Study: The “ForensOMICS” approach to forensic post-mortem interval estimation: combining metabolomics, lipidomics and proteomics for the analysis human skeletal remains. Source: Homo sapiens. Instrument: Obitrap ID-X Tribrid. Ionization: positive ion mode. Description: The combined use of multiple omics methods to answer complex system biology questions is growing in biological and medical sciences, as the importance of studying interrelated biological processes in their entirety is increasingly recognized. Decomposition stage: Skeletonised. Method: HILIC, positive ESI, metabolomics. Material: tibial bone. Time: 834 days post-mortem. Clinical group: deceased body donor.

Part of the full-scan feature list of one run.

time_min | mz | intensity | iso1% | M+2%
0.94 | 539.0476 | 1.4e5 | - | -
0.94 | 636.4438 | 1.1e5 | - | -
0.94 | 655.4126 | 6.1e4 | - | -
0.99 | 538.3435 | 7.3e4 | - | -
1.00 | 607.7618 | 7.3e4 | 59 | -
1.09 | 173.4597 | 1.4e5 | - | -
1.17 | 467.8015 | 5.4e4 | - | -
1.22 | 173.4606 | 2.2e5 | - | -
1.29 | 173.4600 | 2.0e5 | - | -
1.34 | 489.8150 | 5.7e4 | - | -
1.40 | 640.4017 | 6.4e4 | - | -
1.43 | 735.0205 | 5.2e4 | - | -
1.46 | 626.3957 | 6.0e4 | - | -
1.48 | 173.4632 | 6.5e4 | - | -
1.49 | 173.4600 | 2.2e5 | - | -
1.49 | 469.8613 | 6.6e4 | - | -
1.49 | 640.7371 | 6.0e4 | - | -
1.50 | 753.9708 | 1.5e5 | - | -
1.50 | 836.5863 | 1.4e5 | - | -
1.50 | 964.7112 | 1.1e5 | - | -
1.50 | 611.0518 | 1.0e5 | - | -
1.50 | 902.1247 | 9.8e4 | - | -
1.50 | 646.9678 | 8.7e4 | - | -
1.50 | 668.9818 | 8.5e4 | - | -
1.50 | 865.5938 | 7.6e4 | - | -
1.50 | 479.6424 | 7.1e4 | - | -
1.50 | 754.4723 | 6.4e4 | - | -
1.50 | 305.1561 | 5.9e4 | - | -
1.50 | 946.1505 | 5.3e4 | - | -
1.50 | 864.0354 | 4.8e4 | - | -
1.50 | 668.0724 | 6.5e4 | 60 | -
1.53 | 627.0998 | 7.3e4 | - | -
1.54 | 464.2983 | 1.1e5 | - | -
1.54 | 519.0408 | 6.6e4 | - | -
1.56 | 999.2863 | 5.6e4 | - | -
1.57 | 924.2671 | 8.6e4 | 72 | 57
1.58 | 850.2488 | 9.9e4 | 73 | 60
1.59 | 906.2562 | 1.2e5 | 80 | -
1.59 | 491.2908 | 1.2e5 | 33 | -
1.60 | 833.2391 | 1.5e5 | 72 | 38
1.60 | 776.2303 | 1.3e5 | 67 | 47
1.60 | 701.4079 | 6.7e4 | - | -
1.61 | 702.2118 | 1.5e5 | 64 | 48
1.62 | 792.6031 | 3.2e5 | 50 | 17
1.62 | 628.1930 | 2.1e5 | 56 | 33
1.62 | 832.2379 | 1.6e5 | - | -
1.62 | 750.5195 | 7.7e4 | 48 | -
1.62 | 981.2752 | 7.5e4 | 98 | 77
1.62 | 709.3779 | 7.0e4 | 53 | -
1.63 | 586.4367 | 3.3e5 | - | -
1.63 | 554.1740 | 2.0e5 | 35 | -
1.63 | 934.6367 | 1.4e5 | 61 | -
1.63 | 705.0096 | 1.1e5 | - | -
1.63 | 908.2515 | 9.3e4 | - | -
1.63 | 764.5702 | 8.0e4 | - | -
1.63 | 868.6444 | 7.9e4 | 142 | -
1.63 | 604.7882 | 7.8e4 | - | -
1.63 | 706.4930 | 7.0e4 | - | -
1.63 | 762.5557 | 6.9e4 | - | -
1.63 | 707.4913 | 6.9e4 | - | -
1.63 | 712.4683 | 5.7e4 | - | -
1.63 | 897.6647 | 5.5e4 | - | -
1.63 | 926.6833 | 5.2e4 | - | -
1.64 | 371.1009 | 1.6e5 | 35 | -
1.64 | 623.8016 | 6.0e4 | - | -
1.65 | 638.5185 | 2.8e5 | 36 | -
1.65 | 541.0702 | 2.3e5 | 24 | -
1.65 | 644.4897 | 2.1e5 | - | -
1.65 | 624.5035 | 1.9e5 | - | -
1.65 | 554.0575 | 1.7e5 | - | -
1.65 | 580.4767 | 1.6e5 | - | -
1.65 | 492.3228 | 1.5e5 | 37 | -
1.65 | 475.2960 | 1.4e5 | - | -
1.65 | 506.4400 | 1.4e5 | - | -
1.65 | 473.3168 | 1.3e5 | - | -
1.65 | 872.7012 | 1.1e5 | - | -
1.65 | 371.3151 | 1.1e5 | - | -
1.65 | 550.4661 | 1.1e5 | - | -
1.65 | 595.4957 | 1.0e5 | - | -
1.65 | 898.1657 | 1.0e5 | - | -
1.65 | 828.6749 | 9.3e4 | - | -
1.65 | 391.2840 | 9.2e4 | - | -
1.65 | 756.5805 | 8.8e4 | - | -
1.65 | 643.1478 | 8.5e4 | - | -
1.65 | 492.4253 | 8.2e4 | - | -
1.65 | 594.5259 | 6.9e4 | - | -
1.65 | 663.1604 | 6.6e4 | - | -
1.65 | 839.6221 | 5.4e4 | - | -
1.65 | 692.1808 | 5.1e4 | - | -
1.65 | 696.5593 | 5.0e4 | - | -
1.66 | 682.5447 | 2.9e5 | 46 | -
1.66 | 539.0725 | 2.9e5 | - | -
1.66 | 425.2141 | 1.2e5 | - | -
1.66 | 536.4507 | 1.0e5 | - | -
1.66 | 638.5527 | 6.1e4 | - | -
1.67 | 770.6338 | 2.6e5 | 51 | -
1.67 | 814.6600 | 2.0e5 | 63 | -
1.67 | 858.6862 | 2.0e5 | - | -
1.67 | 522.4351 | 1.4e5 | - | -
1.67 | 668.5296 | 1.1e5 | - | -
1.67 | 419.0357 | 9.9e4 | - | -
1.68 | 736.5407 | 3.5e5 | 42 | -
1.68 | 478.4457 | 3.4e5 | - | -
1.68 | 726.5703 | 3.2e5 | 57 | -
1.68 | 448.2899 | 2.7e5 | - | -
1.68 | 654.5145 | 2.4e5 | 37 | -
1.68 | 726.6073 | 2.3e5 | 50 | -
1.68 | 566.4609 | 2.2e5 | - | -
1.68 | 610.4873 | 2.2e5 | - | -
1.68 | 477.4140 | 2.1e5 | - | -
1.68 | 682.5806 | 1.9e5 | 47 | -
1.68 | 594.4925 | 1.8e5 | - | -
1.68 | 520.3539 | 1.8e5 | - | -
1.68 | 518.3690 | 1.6e5 | - | -
1.68 | 932.7220 | 1.6e5 | - | -
1.68 | 308.0427 | 1.4e5 | - | -
1.68 | 902.7124 | 1.2e5 | - | -
1.68 | 519.4040 | 1.2e5 | - | -
1.68 | 329.1584 | 1.1e5 | - | -
1.68 | 549.0606 | 1.1e5 | - | -
1.68 | 478.4099 | 9.9e4 | - | -
1.68 | 519.3717 | 9.5e4 | - | -
1.68 | 251.9802 | 8.0e4 | - | -
1.68 | 840.1244 | 7.0e4 | - | -
1.68 | 461.4192 | 6.7e4 | - | -
1.68 | 310.0408 | 6.5e4 | - | -
1.69 | 389.3621 | 2.6e5 | - | -
1.69 | 406.2793 | 1.9e5 | - | -
1.69 | 172.1149 | 9.2e4 | - | -
1.70 | 814.6223 | 3.6e5 | 56 | -
1.70 | 698.5400 | 3.2e5 | 30 | -
1.70 | 406.3884 | 3.0e5 | - | -
1.70 | 918.6689 | 3.0e5 | 58 | -
1.70 | 758.5964 | 3.0e5 | 76 | -
1.70 | 536.4870 | 3.0e5 | 39 | -
1.70 | 499.3961 | 2.9e5 | - | -
1.70 | 580.5131 | 2.9e5 | - | -
1.70 | 361.2214 | 2.6e5 | - | -
1.70 | 441.3543 | 2.5e5 | - | -
1.70 | 463.3984 | 2.5e5 | - | -
1.70 | 366.3726 | 2.2e5 | - | -
1.70 | 874.6815 | 2.1e5 | 47 | -
1.70 | 587.4464 | 2.0e5 | - | -
1.70 | 888.6956 | 1.9e5 | 55 | -
1.70 | 163.0748 | 1.9e5 | - | -
1.70 | 448.4351 | 1.7e5 | - | -
1.70 | 369.1246 | 1.6e5 | - | -
1.70 | 149.0228 | 1.6e5 | - | -
1.70 | 731.5349 | 1.5e5 | - | -
1.70 | 504.3810 | 1.3e5 | - | -
1.70 | 674.4612 | 1.3e5 | - | -
1.70 | 270.2784 | 1.2e5 | - | -
1.70 | 510.3990 | 1.2e5 | - | -
1.70 | 622.1026 | 1.2e5 | - | -
1.70 | 753.4690 | 9.8e4 | - | -
1.70 | 312.3252 | 7.6e4 | - | -
1.70 | 305.2464 | 7.5e4 | - | -
1.71 | 990.7270 | 3.5e5 | 53 | -
1.71 | 786.5904 | 3.3e5 | 56 | -
1.71 | 226.1794 | 3.3e5 | - | -
1.71 | 742.5650 | 3.1e5 | 49 | -
1.71 | 444.3788 | 3.0e5 | - | -
1.71 | 570.9208 | 2.8e5 | - | -
1.71 | 337.1999 | 2.7e5 | - | -
1.71 | 431.3835 | 2.6e5 | - | -
1.71 | 209.1529 | 2.5e5 | - | -
1.71 | 310.3094 | 2.5e5 | - | -
1.71 | 962.6951 | 2.3e5 | 82 | -
1.71 | 598.4870 | 2.3e5 | - | -
1.71 | 526.8950 | 2.3e5 | - | -
1.71 | 244.1898 | 2.1e5 | - | -
1.71 | 312.2288 | 2.1e5 | - | -
1.71 | 492.4613 | 2.1e5 | - | -
1.71 | 802.6222 | 2.0e5 | - | -
1.71 | 673.6583 | 2.0e5 | - | -
1.71 | 173.1319 | 1.7e5 | - | -
1.71 | 471.3642 | 1.5e5 | - | -
1.71 | 408.3080 | 1.5e5 | - | -
1.71 | 491.4294 | 1.3e5 | - | -
1.71 | 514.4138 | 1.3e5 | - | -
1.71 | 449.3824 | 1.2e5 | - | -
1.71 | 397.3284 | 1.2e5 | - | -
1.71 | 133.1007 | 1.1e5 | - | -
1.71 | 644.3931 | 1.1e5 | - | -
1.71 | 422.3472 | 1.1e5 | - | -
1.71 | 325.2246 | 1.0e5 | - | -
1.71 | 379.3608 | 1.0e5 | - | -
1.71 | 918.7085 | 9.0e4 | - | -
1.71 | 723.6587 | 8.9e4 | - | -
1.71 | 279.1581 | 8.4e4 | - | -
1.72 | 512.3776 | 2.7e5 | 58 | -
1.72 | 155.0462 | 2.2e5 | - | -
1.72 | 691.4632 | 1.6e5 | - | -
1.72 | 354.2842 | 1.3e5 | - | -
1.72 | 478.9733 | 9.4e4 | - | -
1.72 | 554.4243 | 8.3e4 | - | -
1.73 | 327.0071 | 2.3e5 | - | -
1.73 | 534.8924 | 2.1e5 | - | -
1.73 | 191.1424 | 1.4e5 | - | -
1.73 | 351.1793 | 1.0e5 | - | -
1.73 | 490.3650 | 9.2e4 | - | -
1.73 | 685.4749 | 8.3e4 | - | -
1.73 | 229.1984 | 7.8e4 | - | -
1.73 | 250.9991 | 6.2e4 | - | -
1.74 | 391.3413 | 2.8e5 | - | -
1.74 | 323.2107 | 2.0e5 | - | -
1.74 | 556.9052 | 2.0e5 | - | -
1.74 | 326.3042 | 6.6e4 | - | -
1.75 | 329.0042 | 1.6e5 | - | -
1.76 | 370.2948 | 2.3e5 | - | -
1.76 | 397.3782 | 1.5e5 | - | -
1.76 | 228.2315 | 9.1e4 | - | -
1.77 | 173.4597 | 3.5e5 | - | -
1.77 | 661.4847 | 3.4e5 | - | -
1.77 | 283.2622 | 3.4e5 | - | -
1.77 | 277.1273 | 3.1e5 | - | -
1.77 | 376.3181 | 3.1e5 | - | -
1.77 | 410.3734 | 3.0e5 | - | -
1.77 | 423.3867 | 2.8e5 | - | -
1.77 | 865.6194 | 2.8e5 | - | -
1.77 | 584.3567 | 2.8e5 | 36 | -
1.77 | 727.5335 | 2.8e5 | - | -
1.77 | 203.0907 | 2.6e5 | - | -
1.77 | 429.3173 | 2.6e5 | - | -
1.77 | 545.3473 | 2.5e5 | - | -
1.77 | 407.3361 | 2.5e5 | - | -
1.77 | 452.3574 | 2.4e5 | - | -
1.77 | 953.5793 | 2.4e5 | - | -
1.77 | 540.3302 | 2.3e5 | - | -
1.77 | 157.0490 | 2.2e5 | - | -
1.77 | 688.4190 | 2.1e5 | - | -
1.77 | 732.4455 | 2.1e5 | 54 | -
1.77 | 836.0861 | 2.0e5 | - | -
1.77 | 547.5176 | 1.9e5 | - | -
1.77 | 321.2413 | 1.8e5 | - | -
1.77 | 530.4073 | 1.7e5 | - | -
1.77 | 714.5378 | 1.6e5 | - | -
1.77 | 846.6483 | 1.5e5 | - | -
1.77 | 642.5125 | 1.3e5 | - | -
1.77 | 598.4503 | 1.1e5 | - | -
1.78 | 488.3581 | 3.2e5 | - | -
1.78 | 322.1850 | 2.4e5 | - | -
1.78 | 408.3314 | 2.1e5 | - | -
1.78 | 414.3207 | 2.1e5 | - | -
1.78 | 400.3050 | 1.4e5 | - | -
1.78 | 602.4692 | 1.4e5 | - | -
1.78 | 335.2784 | 1.2e5 | - | -
1.78 | 277.2364 | 1.1e5 | - | -
1.78 | 283.1895 | 8.3e4 | - | -
1.79 | 688.4822 | 3.5e5 | 69 | -
1.79 | 532.3834 | 3.3e5 | - | -
1.79 | 444.3318 | 3.0e5 | - | -
1.79 | 291.2155 | 2.3e5 | - | -
1.79 | 932.7220 | 2.3e5 | - | -
1.79 | 448.2167 | 2.3e5 | - | -
1.79 | 177.1128 | 1.9e5 | - | -
1.79 | 311.1255 | 1.7e5 | - | -
1.79 | 356.2788 | 1.6e5 | - | -
1.79 | 352.3059 | 1.4e5 | - | -
1.79 | 522.9988 | 1.3e5 | - | -
1.79 | 366.3208 | 1.2e5 | - | -
1.79 | 436.3626 | 1.1e5 | - | -
1.79 | 454.3729 | 1.1e5 | - | -
1.79 | 500.3781 | 9.1e4 | - | -
1.80 | 666.4691 | 3.5e5 | 77 | -
1.80 | 294.2629 | 1.5e5 | - | -
1.81 | 746.5239 | 3.2e5 | 85 | -
1.81 | 952.5756 | 3.2e5 | - | -
1.81 | 173.1530 | 2.0e5 | - | -
1.81 | 256.2262 | 1.9e5 | - | -
1.81 | 497.8784 | 1.7e5 | - | -
1.81 | 760.5398 | 1.7e5 | - | -
1.81 | 370.3310 | 1.0e5 | - | -
1.83 | 768.5363 | 3.0e5 | - | -
1.83 | 577.7416 | 2.5e5 | 80 | -
1.83 | 799.5534 | 2.1e5 | - | -
1.83 | 350.3049 | 1.6e5 | - | -
1.83 | 362.1802 | 1.1e5 | - | -
1.84 | 888.6947 | 2.9e5 | - | -
1.84 | 710.4947 | 2.9e5 | 80 | -
1.84 | 563.4295 | 2.8e5 | - | -
1.84 | 620.4348 | 2.6e5 | - | -
1.84 | 716.5134 | 2.5e5 | - | -
1.84 | 607.9573 | 2.5e5 | - | -
1.84 | 754.5207 | 2.5e5 | 76 | -
1.84 | 967.7215 | 2.3e5 | - | -
1.84 | 100.5206 | 2.3e5 | - | -
1.84 | 461.3633 | 2.2e5 | - | -
1.84 | 617.3823 | 2.0e5 | - | -
1.84 | 790.5478 | 1.9e5 | - | -
1.84 | 105.4125 | 1.9e5 | - | -
1.84 | 295.2258 | 1.8e5 | - | -
1.84 | 100.5227 | 1.8e5 | - | -
1.84 | 480.2947 | 1.8e5 | - | -
1.84 | 440.4201 | 1.7e5 | - | -
1.84 | 217.1613 | 1.6e5 | - | -
1.84 | 591.4277 | 1.6e5 | - | -
1.84 | 105.4145 | 1.5e5 | - | -
1.84 | 345.1536 | 1.5e5 | - | -
1.84 | 105.5242 | 1.4e5 | - | -
1.84 | 857.5949 | 1.4e5 | - | -
1.84 | 100.6322 | 1.3e5 | - | -
1.84 | 102.2982 | 1.3e5 | - | -
1.84 | 105.5259 | 1.1e5 | - | -
1.84 | 100.6341 | 9.8e4 | - | -
1.85 | 722.5030 | 3.6e5 | - | -
1.85 | 673.4933 | 3.4e5 | - | -
1.85 | 804.6018 | 2.5e5 | - | -
1.85 | 672.4886 | 1.8e5 | - | -
1.85 | 892.6533 | 1.8e5 | - | -
1.85 | 732.5085 | 1.7e5 | - | -
1.85 | 175.1475 | 1.6e5 | - | -
1.85 | 110.3044 | 1.4e5 | - | -
1.85 | 101.0593 | 9.2e4 | - | -
1.86 | 980.5915 | 3.2e5 | - | -
1.86 | 717.5193 | 3.1e5 | - | -
1.86 | 760.5756 | 2.9e5 | - | -
1.86 | 235.1896 | 2.8e5 | - | -
1.86 | 573.3564 | 2.2e5 | 104 | -
1.86 | 193.1580 | 2.0e5 | - | -
1.86 | 211.1685 | 1.9e5 | - | -
1.86 | 110.3064 | 1.6e5 | - | -
1.86 | 372.3469 | 1.5e5 | - | -
1.86 | 297.2413 | 1.2e5 | - | -
1.86 | 761.5431 | 9.2e4 | - | -
1.88 | 552.3480 | 1.6e5 | - | -
1.89 | 848.6282 | 2.8e5 | - | -
1.89 | 766.5284 | 2.2e5 | - | -
1.89 | 694.9935 | 1.7e5 | - | -
1.89 | 609.4331 | 1.6e5 | - | -
1.90 | 705.5117 | 3.4e5 | - | -
1.90 | 344.2255 | 3.1e5 | - | -
1.90 | 587.4216 | 2.5e5 | - | -
1.90 | 330.2088 | 2.1e5 | - | -
1.90 | 299.2569 | 1.7e5 | - | -
1.90 | 115.1961 | 1.5e5 | - | -
1.90 | 115.1982 | 1.4e5 | - | -
1.90 | 102.2998 | 1.1e5 | - | -
1.91 | 595.3697 | 1.9e5 | 103 | -
1.92 | 120.0902 | 1.7e5 | - | -
1.92 | 776.5702 | 3.5e5 | - | -
1.92 | 207.1584 | 2.7e5 | - | -
1.92 | 509.6971 | 2.5e5 | - | -
1.92 | 146.9798 | 2.4e5 | - | -
1.92 | 448.3364 | 2.3e5 | - | -
1.92 | 120.0878 | 1.7e5 | - | -
1.93 | 442.3363 | 2.5e5 | - | -
1.93 | 148.3601 | 1.9e5 | - | -
1.93 | 124.9796 | 1.9e5 | - | -
1.96 | 159.3691 | 2.3e5 | - | -
1.96 | 159.3654 | 2.1e5 | - | -
1.96 | 153.8657 | 1.9e5 | - | -
1.97 | 877.5320 | 3.3e5 | - | -
1.97 | 164.8724 | 2.8e5 | - | -
1.97 | 164.9942 | 1.8e5 | - | -
1.97 | 150.3615 | 1.3e5 | - | -
1.98 | 239.1482 | 2.0e5 | - | -
1.99 | 164.8686 | 1.8e5 | - | -
2.00 | 696.5051 | 3.3e5 | - | -
2.00 | 170.3758 | 2.0e5 | - | -
2.00 | 170.5011 | 1.9e5 | - | -
2.00 | 170.3719 | 1.7e5 | - | -
2.01 | 469.7964 | 3.2e5 | - | -
2.01 | 227.1635 | 1.9e5 | - | -
2.02 | 175.8753 | 1.6e5 | - | -
2.02 | 175.8791 | 1.4e5 | - | -
2.02 | 176.0046 | 1.4e5 | - | -
2.03 | 176.0007 | 1.1e5 | - | -
2.04 | 631.3912 | 2.6e5 | - | -
2.04 | 181.5038 | 1.3e5 | - | -
2.05 | 920.5534 | 3.1e5 | - | -
2.05 | 964.5821 | 3.0e5 | - | -
2.05 | 666.4680 | 2.4e5 | - | -
2.05 | 181.3783 | 2.3e5 | - | -
2.05 | 186.8814 | 2.1e5 | - | -
2.07 | 192.5148 | 1.1e5 | - | -
2.07 | 505.8901 | 2.6e5 | - | -
2.07 | 772.5228 | 1.7e5 | - | -
2.07 | 860.6649 | 1.3e5 | - | -
2.07 | 192.3896 | 1.2e5 | - | -
2.07 | 192.3851 | 1.2e5 | - | -
2.07 | 199.1069 | 1.0e5 | - | -
2.09 | 513.3654 | 2.8e5 | 99 | -
2.09 | 283.1742 | 1.0e5 | - | -
2.09 | 528.7088 | 2.4e5 | - | -
2.09 | 725.0046 | 1.9e5 | - | -
2.09 | 266.1719 | 1.1e5 | - | -
2.10 | 790.5568 | 1.9e5 | - | -
2.10 | 504.0224 | 1.9e5 | 134 | -
2.10 | 520.3774 | 1.8e5 | - | -
2.10 | 747.0196 | 1.8e5 | - | -
2.10 | 526.4308 | 1.1e5 | - | -
2.11 | 728.4412 | 3.4e5 | - | -
2.11 | 684.4145 | 3.4e5 | - | -
2.11 | 556.9057 | 2.5e5 | - | -
2.11 | 776.0425 | 1.8e5 | - | -
2.11 | 245.1277 | 1.7e5 | - | -
2.11 | 824.0376 | 1.2e5 | - | -
2.11 | 223.1534 | 9.8e4 | - | -
2.12 | 542.3882 | 2.0e5 | - | -
